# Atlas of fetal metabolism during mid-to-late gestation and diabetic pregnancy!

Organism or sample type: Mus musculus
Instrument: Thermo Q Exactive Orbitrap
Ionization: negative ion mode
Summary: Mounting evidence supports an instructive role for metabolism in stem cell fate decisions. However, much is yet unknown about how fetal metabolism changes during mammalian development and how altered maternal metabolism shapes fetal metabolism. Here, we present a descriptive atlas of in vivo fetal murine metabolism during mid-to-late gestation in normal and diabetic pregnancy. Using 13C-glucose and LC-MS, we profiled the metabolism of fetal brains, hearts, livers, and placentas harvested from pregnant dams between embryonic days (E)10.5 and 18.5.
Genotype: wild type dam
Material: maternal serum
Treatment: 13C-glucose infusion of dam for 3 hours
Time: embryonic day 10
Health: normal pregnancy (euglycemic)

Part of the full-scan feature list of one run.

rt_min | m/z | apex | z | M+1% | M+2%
10.44 | 84.0075 | 2.2e5 | - | - | -
10.44 | 314.8631 | 2.1e5 | 1 | 18 | 28
10.44 | 97.9579 | 1.9e5 | - | - | -
10.44 | 434.8238 | 1.9e5 | - | - | -
10.44 | 412.8408 | 1.8e5 | - | - | -
10.44 | 218.9037 | 1.8e5 | - | - | -
10.44 | 292.8939 | 1.7e5 | - | - | -
10.44 | 406.0144 | 1.3e5 | - | - | -
10.44 | 316.8710 | 1.3e5 | - | - | -
10.44 | 330.8496 | 1.1e5 | - | - | -
10.44 | 503.9809 | 8.0e4 | - | - | -
10.44 | 236.8827 | 5.9e4 | - | - | -
10.44 | 198.9260 | 5.7e4 | - | - | -
10.44 | 428.8177 | 5.3e4 | - | - | -
10.44 | 338.8528 | 4.9e4 | - | - | -
10.44 | 532.7878 | 3.9e4 | - | - | -
10.44 | 525.9626 | 3.5e4 | - | - | -
10.44 | 196.9509 | 3.2e4 | - | - | -
10.44 | 217.9076 | 3.2e4 | - | - | -
10.44 | 134.9144 | 3.1e4 | - | - | -
10.44 | 436.8198 | 3.0e4 | - | - | -
10.44 | 256.8892 | 2.7e4 | - | - | -
10.44 | 374.8419 | 2.6e4 | - | - | -
10.44 | 332.8454 | 2.6e4 | - | - | -
10.44 | 332.8361 | 2.5e4 | - | - | -
10.44 | 272.9036 | 2.4e4 | - | - | -
10.44 | 374.8516 | 2.4e4 | - | - | -
10.44 | 197.9212 | 2.3e4 | - | - | -
10.44 | 315.8747 | 2.3e4 | - | - | -
10.44 | 246.9605 | 2.3e4 | - | - | -
10.44 | 196.9950 | 2.1e4 | - | - | -
10.44 | 156.9379 | 2.0e4 | - | - | -
10.44 | 178.9112 | 2.0e4 | - | - | -
10.44 | 180.0652 | 1.7e4 | - | - | -
10.44 | 187.0959 | 1.7e4 | - | - | -
10.44 | 408.0089 | 1.4e4 | - | - | -
10.44 | 213.1849 | 1.1e4 | - | - | -
10.44 | 185.0555 | 1.1e4 | - | - | -
10.44 | 184.9254 | 1.0e4 | - | - | -
10.50 | 194.8956 | 2.7e5 | - | - | -
